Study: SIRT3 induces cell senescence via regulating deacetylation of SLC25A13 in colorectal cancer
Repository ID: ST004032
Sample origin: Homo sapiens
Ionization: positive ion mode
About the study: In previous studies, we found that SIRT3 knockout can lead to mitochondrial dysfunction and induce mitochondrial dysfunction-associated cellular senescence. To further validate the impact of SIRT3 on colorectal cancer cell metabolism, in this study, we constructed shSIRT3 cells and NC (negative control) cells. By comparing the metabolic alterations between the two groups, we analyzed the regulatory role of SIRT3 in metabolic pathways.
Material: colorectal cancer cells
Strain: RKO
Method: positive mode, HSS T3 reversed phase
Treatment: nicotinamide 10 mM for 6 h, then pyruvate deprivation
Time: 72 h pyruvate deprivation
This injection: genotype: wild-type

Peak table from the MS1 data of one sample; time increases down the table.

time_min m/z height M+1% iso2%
13.44 330.2442 1.0e6 - -
13.44 680.4763 1.0e6 51 -
13.44 340.3557 6.3e5 - -
13.44 178.1217 6.1e5 - -
13.44 652.2191 6.0e5 - -
13.44 720.5827 5.7e5 - -
13.47 329.9169 3.8e6 - -
13.47 280.1430 3.6e6 - -
13.47 255.6440 3.3e6 - -
13.47 170.9843 3.2e6 - -
13.47 123.0913 3.0e6 - -
13.47 136.0611 2.5e6 - -
13.47 223.0136 2.5e6 - -
13.47 239.2356 2.4e6 - -
13.47 243.0009 2.2e6 - -
13.47 234.1306 2.1e6 - -
13.47 265.2509 1.9e6 - -
13.47 731.6014 1.8e6 - -
13.47 203.9701 1.7e6 - -
13.47 313.2719 1.7e6 - -
13.47 180.0435 1.5e6 - -
13.47 703.5700 1.5e6 - -
13.47 212.1423 1.4e6 - -
13.47 508.3371 1.3e6 - -
13.47 701.5546 1.2e6 - -
13.47 159.9887 1.0e6 - -
13.47 717.5575 1.0e6 - -
13.47 221.9927 7.3e5 - -
13.47 166.0855 4.0e5 - -
13.48 198.0162 4.3e6 - -
13.48 99.5311 4.2e6 - -
13.48 108.0227 3.8e6 - -
13.48 201.9746 3.7e6 - -
13.48 166.9899 3.5e6 - -
13.48 97.9913 3.4e6 - -
13.48 99.0134 2.7e6 - -
13.48 180.0209 2.6e6 - -
13.48 446.7329 2.4e6 53 -
13.48 130.0344 2.4e6 - -
13.48 195.0189 1.9e6 - -
13.48 108.5174 1.9e6 - -
13.48 203.0207 1.8e6 - -
13.48 160.9828 1.8e6 - -
13.48 339.2874 1.8e6 - -
13.48 195.0080 1.5e6 - -
13.48 166.9824 1.3e6 - -
13.48 407.7538 1.3e6 - -
13.48 788.5391 8.6e5 - -
13.48 119.0133 8.2e5 - -
13.50 115.9637 4.1e6 - -
13.50 125.5290 3.1e6 - -
13.50 90.0084 2.2e6 - -
13.50 117.9591 1.8e6 - -
13.50 166.9536 1.6e6 - -
13.50 221.0108 1.6e6 - -
13.50 200.0116 1.6e6 - -
13.50 129.9581 1.5e6 - -
13.50 137.0369 1.3e6 - -
13.50 202.5083 1.2e6 - -
13.50 237.0188 9.5e5 - -
13.50 466.2459 8.5e5 - -
13.50 187.9995 8.0e5 - -
13.50 470.7374 7.8e5 - -
13.50 812.5383 7.0e5 - -
13.50 131.0229 7.0e5 - -
13.50 196.9926 5.8e5 - -
13.50 118.0648 5.6e5 - -
13.50 82.0528 5.6e5 - -
13.51 153.0102 2.8e6 - -
13.51 193.0055 2.3e6 - -
13.51 393.7381 2.0e6 - -
13.51 97.9687 1.8e6 - -
13.51 445.7325 1.4e6 42 -
13.51 179.9846 1.4e6 - -
13.51 107.5173 1.1e6 - -
13.51 136.9994 9.8e5 - -
13.51 99.0553 8.3e5 - -
13.51 170.9799 7.3e5 - -
13.51 222.0151 6.7e5 - -
13.51 98.5154 6.6e5 - -
13.51 399.7382 5.5e5 - -
13.52 99.0137 3.6e6 - -
13.52 167.9812 1.3e6 - -
13.52 406.7456 1.1e6 57 -
13.52 200.9946 1.0e6 - -
13.52 168.4829 9.3e5 - -
13.52 526.3106 5.2e5 - -
13.52 83.0616 4.9e5 - -
13.54 110.5201 4.3e6 - -
13.54 181.9769 3.0e6 - -
13.54 296.1447 1.1e6 - -
13.54 287.8871 1.0e6 - -
13.54 183.9845 9.9e5 - -
13.54 131.0345 9.5e5 - -
13.54 215.9783 9.1e5 - -
13.54 287.6372 8.9e5 - -
13.54 99.0107 7.9e5 - -
13.54 179.0136 4.8e5 - -
13.55 97.5144 3.8e6 - -
13.55 213.9817 3.1e6 - -
13.55 110.0571 9.3e5 - -
13.55 318.8848 8.5e5 - -
13.55 394.2395 7.7e5 - -
13.55 90.0067 7.5e5 - -
13.55 96.9608 5.8e5 - -
13.55 172.9999 5.6e5 - -
13.55 171.0756 4.5e5 - -
13.55 122.9636 3.5e5 - -
13.57 155.9899 3.7e6 - -
13.57 88.5092 2.0e6 - -
13.57 110.0251 8.5e5 - -
13.57 114.9638 6.5e5 - -
13.57 158.0021 5.6e5 - -
13.57 110.0081 5.5e5 - -
13.57 305.8977 3.9e5 - -
13.57 110.0281 3.1e5 - -
13.58 77.9990 1.9e6 - -
13.58 111.9681 1.9e6 - -
13.58 110.0167 1.5e6 - -
13.58 140.9505 1.1e6 - -
13.58 110.0591 7.0e5 - -
13.58 109.9834 6.7e5 - -
13.58 133.0325 5.5e5 - -
13.58 193.9982 2.6e5 - -
13.60 116.5238 1.5e6 - -
13.60 194.0205 1.2e6 - -
13.60 267.1240 9.3e5 - -
13.60 110.0266 4.7e5 - -
13.60 154.9661 4.6e5 - -
13.60 154.9270 3.7e5 - -
13.60 103.9553 3.2e5 - -
13.60 261.4639 3.2e5 - -
13.60 126.0296 2.9e5 - -
13.60 191.0003 2.8e5 - -
13.61 137.9868 8.3e5 - -
13.61 123.0399 4.6e5 - -
13.61 188.5109 4.2e5 - -
13.61 142.9663 2.5e5 - -
13.62 90.0085 1.8e6 - -
13.62 154.9833 1.1e6 - -
13.62 119.0250 6.3e5 - -
13.62 153.9975 4.0e5 - -
13.62 170.9767 3.1e5 - -
13.62 126.9715 2.8e5 - -
13.64 172.9555 3.9e6 - -
13.64 155.9864 1.2e6 - -
13.64 174.9525 1.2e6 - -
13.64 125.9637 6.4e5 - -
13.64 173.1277 5.8e5 - -
13.64 225.0139 4.6e5 - -
13.64 119.5226 3.3e5 - -
13.65 241.0005 1.7e6 - -
13.65 299.9109 1.2e6 - -
13.65 211.0027 4.7e5 - -
13.65 432.0233 4.3e5 - -
13.65 196.9998 4.1e5 - -
13.65 320.8823 3.8e5 - -
13.67 145.9845 5.5e5 - -
13.67 239.1476 3.6e5 - -
13.67 167.9848 3.1e5 - -
13.68 90.5070 2.3e6 - -
13.68 304.8899 6.6e5 - -
13.68 294.8612 3.0e5 - -
13.70 115.9638 1.4e6 - -
13.70 84.0576 3.0e5 - -
13.70 193.9882 2.9e5 - -
13.70 243.0371 2.8e5 - -
13.70 91.0086 2.7e5 - -
13.71 110.0598 1.1e6 - -
13.71 143.0389 9.6e5 - -
13.71 184.0021 4.5e5 - -
13.71 124.9559 3.0e5 - -
13.71 214.0027 2.5e5 - -
13.73 199.9743 3.9e6 - -
13.73 112.5194 7.9e5 - -
13.73 225.0283 4.7e5 - -
13.76 108.0681 3.3e5 - -
13.78 227.9816 1.7e6 - -
13.80 102.0549 2.0e6 - -
13.80 120.0441 2.8e5 - -
13.81 165.9821 2.8e6 - -
13.81 307.9629 2.7e5 - -
13.83 283.9088 2.2e6 - -
13.83 280.9139 2.1e6 - -
13.83 258.8852 1.6e6 - -
13.83 241.8823 1.6e6 - -
13.83 284.9081 1.4e6 - -
13.83 354.8391 1.3e6 - -
13.83 266.9365 9.9e5 - -
13.83 254.9140 9.7e5 - -
13.83 353.8310 7.8e5 - -
13.83 281.9117 6.1e5 - -
13.83 253.9062 4.7e5 - -
13.83 325.9355 4.7e5 - -
13.83 286.9047 4.2e5 - -
13.83 425.7601 4.1e5 - -
13.83 295.9404 4.1e5 - -
13.83 271.9166 3.5e5 - -
13.83 259.8930 2.8e5 - -
13.83 399.8358 2.6e5 - -
